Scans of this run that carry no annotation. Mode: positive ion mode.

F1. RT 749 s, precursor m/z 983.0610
strong (>30%): 922.0086
medium (5-30%): 302.9934 334.3132 402.2820 465.3971 517.9983 575.5291 662.7072 790.0146 839.7760 902.0233 917.9037 923.0281 924.0056 924.0486 944.0052 949.1861 951.5039

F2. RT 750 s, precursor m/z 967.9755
strong (>30%): 922.0015
medium (5-30%): 420.8644 451.8577 498.4999 602.3206 629.3090 813.9880 828.1154 850.6479 865.8293 902.9990 915.8243 922.7966 923.0174 948.9720 949.9835 950.0190 950.4886

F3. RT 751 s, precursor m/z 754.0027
strong (>30%): 711.9553
medium (5-30%): 299.9207 566.9653 581.3434 581.9433 591.1294 599.2350 631.8987 651.2608 712.9612 713.9396
weak (<5%): 368.9688 396.0663 453.9455 463.9612 544.2272 557.6655 595.2654

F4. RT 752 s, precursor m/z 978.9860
strong (>30%): 789.9902 922.0179
medium (5-30%): 403.8760 444.9674 466.3766 480.7964 481.8644 492.7782 675.8626 696.8879 798.5641 826.6130 872.0316 903.9084 923.0201 949.9760 951.4939 966.9833

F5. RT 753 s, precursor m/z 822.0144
strong (>30%): 822.0176
medium (5-30%): 288.8930 328.7722 330.0237 411.3667 465.7110 548.1632 564.6849 570.3262 572.7871 577.9930 598.7495 608.9046 678.9912 693.9616 747.5709 780.9543 793.5771

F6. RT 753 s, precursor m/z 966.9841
strong (>30%): 922.0125
medium (5-30%): 450.8357 481.3182 483.0127 528.5135 717.7281 750.2677 765.9340 802.5677 813.2487 842.0229 847.5507 900.6461 922.1208 923.0031 949.9534 950.0049 950.4878

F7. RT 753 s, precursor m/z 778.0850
strong (>30%): 693.9926
medium (5-30%): 409.0469 439.1798 475.7611 499.6794 499.8088 518.9240 541.7283 596.0331 605.3035 613.7136 674.0300 694.1411 694.3525 694.9967 695.0764 696.0004 733.9357

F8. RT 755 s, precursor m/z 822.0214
strong (>30%): 822.0122
medium (5-30%): 436.8508 451.7609 452.8302 507.7074 532.7348 574.4152 575.7801 581.9223 585.6442 600.7121 602.8254 603.4616 658.0806 677.7662 720.6870 762.5898 783.7310

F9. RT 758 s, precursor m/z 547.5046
strong (>30%): 212.0361 234.9277 280.9070 290.8460 305.8786 326.0028 344.3037 344.7944 346.8794 380.7975 386.4703 389.8340 421.4631 440.8051 480.4725 484.0090 523.9479 545.9537

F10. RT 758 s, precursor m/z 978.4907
strong (>30%): 922.0115
medium (5-30%): 209.1293 239.1005 417.9627 493.8449 614.3430 617.7501 626.8742 703.5974 704.5482 722.0294 741.0506 778.7681 789.9946 814.9647 882.9551 949.9807 951.4434

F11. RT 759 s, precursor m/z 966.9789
strong (>30%): 922.0069
medium (5-30%): 451.4901 460.9285 510.5064 515.7613 517.9570 522.0950 646.9664 676.7658 685.6890 728.2130 805.8417 806.7593 835.6878 923.0148 925.9263 926.9216 949.4775

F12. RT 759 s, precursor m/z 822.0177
strong (>30%): 642.8538 822.0135
medium (5-30%): 430.8947 473.2028 491.9331 513.0809 536.9615 543.6951 563.7275 600.2195 612.6458 621.7715 621.8191 669.9987 673.9308 684.7339 689.9909 706.1907

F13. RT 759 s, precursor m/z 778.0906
strong (>30%): 693.9930
medium (5-30%): 389.7626 395.0327 418.9022 448.5247 449.9611 508.5392 522.8104 533.7542 550.7241 584.9580 586.3570 608.8904 652.4173 652.7627 656.7828 679.9188 694.9937

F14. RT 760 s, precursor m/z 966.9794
strong (>30%): 922.0084
medium (5-30%): 444.8604 456.9431 505.8044 691.7812 692.7253 710.1053 713.6542 728.8462 773.6940 774.3795 803.6592 863.9431 923.0235 924.0134 925.0128 940.9834 948.9911

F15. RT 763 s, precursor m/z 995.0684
strong (>30%): 922.0029
medium (5-30%): 326.1110 398.3511 598.7461 648.7860 674.8519 696.7692 733.6508 748.8340 752.6723 776.5482 789.9804 805.5315 828.1269 920.5232 922.0670 923.0110 949.9422

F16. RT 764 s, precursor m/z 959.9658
strong (>30%): 957.9848
medium (5-30%): 368.4163 636.9446 639.7689 682.6845 696.9310 698.7543 747.9489 758.9514 761.9429 789.9982 821.1040 821.4980 847.7200 919.1121 922.0054 944.1058 955.9579

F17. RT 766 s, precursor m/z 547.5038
strong (>30%): 166.9358 256.1419 308.8058 346.9415 350.0688 370.2327 377.4662 412.8094 416.0000 435.9073 445.8221 464.9602 464.9991 484.3969 486.7157 512.0778 516.9105
medium (5-30%): 377.9838

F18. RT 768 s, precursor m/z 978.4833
strong (>30%): 922.0115
medium (5-30%): 427.0758 430.8454 480.4907 592.7997 623.0579 676.5363 736.8614 737.7524 751.4065 781.9324 794.7288 805.5689 809.1334 820.6161 874.2519 915.9269
weak (<5%): 923.0067

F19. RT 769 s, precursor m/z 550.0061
strong (>30%): 201.0029 268.7846 306.9678 308.8156 319.9901 349.9875 365.9884 433.9845 441.4961 449.0702 455.7566 467.8763 481.5487 493.1087 497.4772 507.8766 514.0201 522.0103

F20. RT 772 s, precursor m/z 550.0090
strong (>30%): 348.9929 359.8671 375.9929 417.2708 421.5078 442.4845 453.9790 482.9942 488.4791 491.1397
medium (5-30%): 207.0245 312.8362 315.0193 365.9982 376.1270 382.9148 498.4715 545.9530

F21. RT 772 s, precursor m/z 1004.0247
strong (>30%): 943.9879 944.9839
medium (5-30%): 216.0607 446.3965 484.8928 498.5100 667.4877 708.7888 730.2989 733.9978 756.5883 770.9702 789.9805 829.7392 854.6865 922.0125 922.9874 945.9693

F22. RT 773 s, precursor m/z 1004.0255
strong (>30%): 943.9883
medium (5-30%): 296.0689 348.8847 420.9755 590.7372 687.0931 746.6615 761.0654 922.9963 944.9993 946.0022 958.0041
weak (<5%): 325.2370 550.7959 779.2587 791.2162 922.0072 957.4645

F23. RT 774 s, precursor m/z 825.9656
strong (>30%): 825.9691
medium (5-30%): 822.0103
weak (<5%): 393.9712 422.9259 545.9641 548.9162 578.8506 581.9530 583.9513 594.8498 598.6598 647.8734 682.9847 693.9474 694.9475 699.0745 790.0142 824.0129

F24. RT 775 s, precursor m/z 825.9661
strong (>30%): 825.9680
medium (5-30%): 822.0219 823.0047
weak (<5%): 306.0104 333.7966 337.8937 339.8989 440.8851 508.9046 519.8314 547.0919 583.9362 693.9598 710.8644 742.9625 774.8070 822.3903 822.8901

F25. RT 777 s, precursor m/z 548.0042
strong (>30%): 286.0122 319.9365 330.9874 337.8708 351.2297 355.2139 361.7756 395.4821 413.9904 422.9632 424.4864 441.8675 453.1154 453.9547 481.4933 500.4957 527.9906 545.9508

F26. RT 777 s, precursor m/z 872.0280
strong (>30%): 829.9788
medium (5-30%): 267.0656 326.0342 380.1573 414.8261 484.8202 489.9037 504.8803 522.8495 534.7037 550.8578 609.2281 624.7740 654.8366 684.9191 687.8255 695.9702 831.9894

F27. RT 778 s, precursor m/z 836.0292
strong (>30%): 808.0001 836.0316
medium (5-30%): 224.9565 409.0269 443.9695 521.9281 523.2658 524.6559 543.9500 583.3019 634.6546 641.8051 690.7863 692.7843 698.8559 702.7758 807.9210 808.9950

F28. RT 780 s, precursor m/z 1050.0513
strong (>30%): 789.9713 922.0098 1005.9534 1011.8989 1029.9252
medium (5-30%): 266.9606 449.5102 478.0515 532.9990 679.6307 714.5101 803.7505 923.0251 1006.9739 1011.8508 1023.9708 1035.0371 1048.0192

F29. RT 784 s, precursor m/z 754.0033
strong (>30%): 711.9596 712.9590 713.9536
medium (5-30%): 280.9605 410.7611 420.0202 440.9148 452.0082 499.0173 531.9288 542.7958 578.8776 597.9602 598.6855 599.9484 714.9631
weak (<5%): 652.7252 718.1882

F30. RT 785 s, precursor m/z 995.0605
strong (>30%): 922.0068
medium (5-30%): 193.9418 260.0868 298.8903 418.8034 433.4816 516.9067 535.1436 546.3492 564.0063 636.7408 637.7621 681.7208 712.7408 782.7515 877.7383 877.8035 923.0140

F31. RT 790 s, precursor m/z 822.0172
strong (>30%): 822.0165
medium (5-30%): 353.2312 392.8417 449.7350 458.8251 530.9994 593.1194 625.7366 640.7269 640.7605 643.8287 647.1614 666.7509 716.7468 740.6103 784.6884

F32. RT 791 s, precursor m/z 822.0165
strong (>30%): 822.0180
medium (5-30%): 386.8596 396.8660 475.8100 500.9191 541.0150 556.7539 577.9734 608.8252 616.8625 654.7964 670.6071 674.7149 689.9550 693.9382 700.8020

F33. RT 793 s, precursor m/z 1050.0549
strong (>30%): 922.0095 1005.9613 1011.9166 1029.9128 1047.9318
medium (5-30%): 496.7782 512.8926 547.5188 568.0791 738.1553 789.9892 790.9973 881.9834 892.6606 944.0166 1013.9476 1031.8967 1048.0050

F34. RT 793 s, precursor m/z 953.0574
strong (>30%): 922.0101
medium (5-30%): 346.8673 422.9809 424.4835 453.0275 453.9998 469.6962 498.9984 507.5029 554.7832 585.9371 673.7466 720.8233 722.8586 789.9879 829.9750 923.0277 924.0233

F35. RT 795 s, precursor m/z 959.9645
strong (>30%): 957.9832
medium (5-30%): 328.9721 346.0444 373.8955 422.9138 433.4743 499.2716 507.5111 552.9140 605.8656 608.7776 634.6325 695.7197 708.7142 721.6111 740.7108 819.6421 844.0190

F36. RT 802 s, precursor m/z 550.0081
strong (>30%): 198.9632 201.0171 287.0777 290.9380 307.9117 327.8053 337.1984 340.8845 341.0202 341.2102 362.7480 414.7799 435.3754 463.0725 474.8732 529.2905 543.9485 548.3073

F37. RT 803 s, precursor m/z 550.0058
strong (>30%): 166.9380 331.2174 339.9297 360.9458 380.9911 391.7358 419.9032 424.4753 432.0113 432.8316 435.0266 442.4923 451.5064 463.9084 466.0254 486.8786 502.1650 515.3035

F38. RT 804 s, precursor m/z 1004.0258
strong (>30%): 943.9937
medium (5-30%): 212.9660 464.7798 487.8741 488.8681 513.9117 602.8214 660.6883 718.8279 731.9182 812.9332 822.0334 846.6921 856.6033 922.0078 944.9884 966.2310 976.2780

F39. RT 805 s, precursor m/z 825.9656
strong (>30%): 825.9622
medium (5-30%): 822.0148
weak (<5%): 253.9837 362.8994 374.0831 455.7811 489.8985 503.1504 552.8087 592.9568 609.3078 614.6490 620.7610 682.9468 689.9903 701.7173 702.1100 823.0226

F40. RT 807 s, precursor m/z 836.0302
strong (>30%): 807.9988 836.0191
medium (5-30%): 209.0834 378.9476 406.9468 431.7870 448.7927 482.8394 530.9292 553.2348 631.8923 655.9057 688.7878 703.1296 729.0159 759.5715 776.0809 808.9801

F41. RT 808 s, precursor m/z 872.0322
strong (>30%): 829.9828
medium (5-30%): 276.8192 369.9958 444.0329 502.8018 510.9335 563.1391 686.1860 698.6032 709.6888 726.6534 747.8677 795.8732 831.0046 831.9750 833.0133 835.0610 872.0337

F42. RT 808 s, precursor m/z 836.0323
strong (>30%): 808.0015 836.0367
medium (5-30%): 329.8662 431.9476 441.7311 484.7036 491.3360 542.9131 571.9286 628.8423 646.7711 650.8429 675.9919 707.0522 735.9324 774.7057 808.9991 810.0252

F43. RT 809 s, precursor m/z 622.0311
strong (>30%): 622.0272
medium (5-30%): 229.0767 244.8713 346.9446 366.1080 420.7234 467.8164 476.0219 476.9285 477.9615 540.0075 540.9962 561.8801
weak (<5%): 408.9094 505.1779 558.0096 587.9535

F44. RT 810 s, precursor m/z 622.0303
strong (>30%): 622.0266
medium (5-30%): 229.9677 333.9431 341.0273 364.9393 395.8080 413.9645 415.9723 432.7995 471.7507 477.9872 496.7394 505.2533 514.9293 523.1682 537.1774 540.0071 558.0192

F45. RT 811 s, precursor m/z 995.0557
strong (>30%): 922.0032
medium (5-30%): 345.4142 350.8959 352.0050 447.4326 498.4936 505.8753 512.9524 530.9960 598.7647 632.8097 657.9835 719.9358 744.8431 782.7486 863.0002 923.0172 992.2973

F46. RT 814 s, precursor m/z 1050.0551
strong (>30%): 922.0100 943.9810 1011.9169 1029.9260
medium (5-30%): 354.1053 723.8074 799.1082 822.6751 882.0284 924.0280 929.7603 947.7221 1005.9723 1013.8792 1013.9469 1015.9833 1016.9318 1047.9862

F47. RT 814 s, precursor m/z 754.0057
strong (>30%): 711.9518
medium (5-30%): 366.9525 447.8482 450.9699 462.4219 462.9879 487.9757 504.8536 559.9277 579.9496 585.9673 607.8469 663.0478 694.9884 712.9705 713.9587
weak (<5%): 451.9825 599.8072

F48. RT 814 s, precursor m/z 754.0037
strong (>30%): 711.9540 713.9426
medium (5-30%): 353.9042 375.9140 442.9754 470.9986 523.9673 566.9987 709.0090 712.0381 712.1652 712.9559
weak (<5%): 570.7294 711.6563 712.4114 713.3577 715.6725 722.2232

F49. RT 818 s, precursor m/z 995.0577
strong (>30%): 922.0154
medium (5-30%): 394.9880 493.0785 508.8243 547.0047 789.9856 798.6529 808.4561 829.7662 840.6804 848.8513 858.7430 868.0597 873.7576 884.5941 895.0573 923.0007 923.1428

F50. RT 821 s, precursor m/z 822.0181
strong (>30%): 822.0173
medium (5-30%): 255.9603 379.0170 450.9608 499.8979 534.8450 548.7032 552.9095 553.0916 565.1210 586.7734 604.8032 616.9954 621.8050 622.8720 662.5618 693.9832 815.8695

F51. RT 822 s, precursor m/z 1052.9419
strong (>30%): 922.0038 1005.9645 1013.9084
medium (5-30%): 485.4589 523.4862 620.7147 646.2805 678.3161 856.6379 937.9062 944.0046 978.9836 1012.9092 1030.9175 1031.9108 1032.9380 1038.9431 1045.9131

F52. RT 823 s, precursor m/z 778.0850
strong (>30%): 693.9992
medium (5-30%): 218.0272 244.0352 398.9948 480.8845 511.9927 538.7417 554.3908 558.7580 568.3071 577.8309 614.4244 623.8159 626.8627 653.5755 671.1237 694.9877 696.0054

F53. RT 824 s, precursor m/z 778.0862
strong (>30%): 693.9885 695.0021
medium (5-30%): 209.9825 230.9098 258.0153 316.9573 498.9316 512.9075 521.0007 596.6493 638.7218 658.7912 698.6014
weak (<5%): 612.6707

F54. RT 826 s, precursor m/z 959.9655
strong (>30%): 958.0024
medium (5-30%): 314.0974 353.8770 358.0113 379.3835 463.2680 495.8115 504.9445 651.8815 705.2101 813.1075 902.1450
weak (<5%): 438.8709 583.9263 612.8624 767.0150 825.9916 935.9065

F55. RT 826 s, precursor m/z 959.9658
strong (>30%): 957.9841
medium (5-30%): 307.0368 391.9479 551.9564 555.0627 577.1144 580.7984 650.6193 688.5069 691.1304 697.9361 707.3339 743.9918 766.5397 789.9926 902.0397 922.0137 958.1082

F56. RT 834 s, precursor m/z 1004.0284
strong (>30%): 943.9918
medium (5-30%): 340.9073 369.1462 443.9406 468.0685 489.2178 507.6056 635.0206 769.9561 808.7277 905.5985 922.0044 944.9766 997.9536
weak (<5%): 447.3604 789.7136 923.0219 995.9785

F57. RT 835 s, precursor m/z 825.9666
strong (>30%): 825.9662
medium (5-30%): 212.1290
weak (<5%): 291.0528 372.8770 498.8252 508.9057 525.1554 531.3569 537.1591 546.9193 570.9368 591.0339 689.9849 693.9268 693.9893 699.0656 710.8212 711.9670

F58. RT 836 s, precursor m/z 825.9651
strong (>30%): 825.9664
weak (<5%): 313.9232 337.4130 352.9287 370.8355 371.2740 400.8582 480.9379 555.0328 581.9344 585.8687 605.0229 641.8006 693.9343 694.9394 748.0112 822.0125 823.0204

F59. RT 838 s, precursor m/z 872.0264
strong (>30%): 829.9828
medium (5-30%): 418.9532 522.6918 522.8537 530.8629 553.7809 560.8073 638.8981 681.0507 684.7877 703.9734 715.9494 723.3224 725.4283 830.9783

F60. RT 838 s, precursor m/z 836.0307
strong (>30%): 807.9992 836.0261
medium (5-30%): 282.0591 418.8574 454.9288 512.9203 518.7544 536.8455 577.0007 583.2582 583.7994 598.8760 633.7992 680.7548 724.7353 798.7903 809.0003 809.0660

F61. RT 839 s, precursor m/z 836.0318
strong (>30%): 808.0042 836.0351
medium (5-30%): 303.2290 349.0848 395.1380 498.8908 516.8959 539.0044 563.9789 571.1675 578.8005 594.8688 604.7987 734.8228 788.8500 788.9700 808.9833 810.0236

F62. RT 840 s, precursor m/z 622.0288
strong (>30%): 622.0319
medium (5-30%): 274.9532 322.0580 353.9501 378.9439 414.9247 433.1394 459.9685 467.7962 477.0105 500.9727 540.0073 558.0509 566.7543 602.0083
weak (<5%): 413.9856 541.0039 542.0050

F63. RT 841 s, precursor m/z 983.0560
strong (>30%): 922.0102
medium (5-30%): 455.9741 508.9784 657.0438 708.1362 708.6811 723.8809 737.5237 738.6765 750.9752 762.8477 788.8605 887.1370 917.9053 922.9646 923.0240 944.0030 944.0613

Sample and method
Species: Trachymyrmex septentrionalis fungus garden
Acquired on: maXis
Study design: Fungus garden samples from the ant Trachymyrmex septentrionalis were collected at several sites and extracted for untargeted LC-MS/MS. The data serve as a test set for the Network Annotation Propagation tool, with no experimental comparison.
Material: fungus garden
Extract: dichloromethane/methanol
Method: C18 reversed phase, ESI, maXis Q-TOF
Data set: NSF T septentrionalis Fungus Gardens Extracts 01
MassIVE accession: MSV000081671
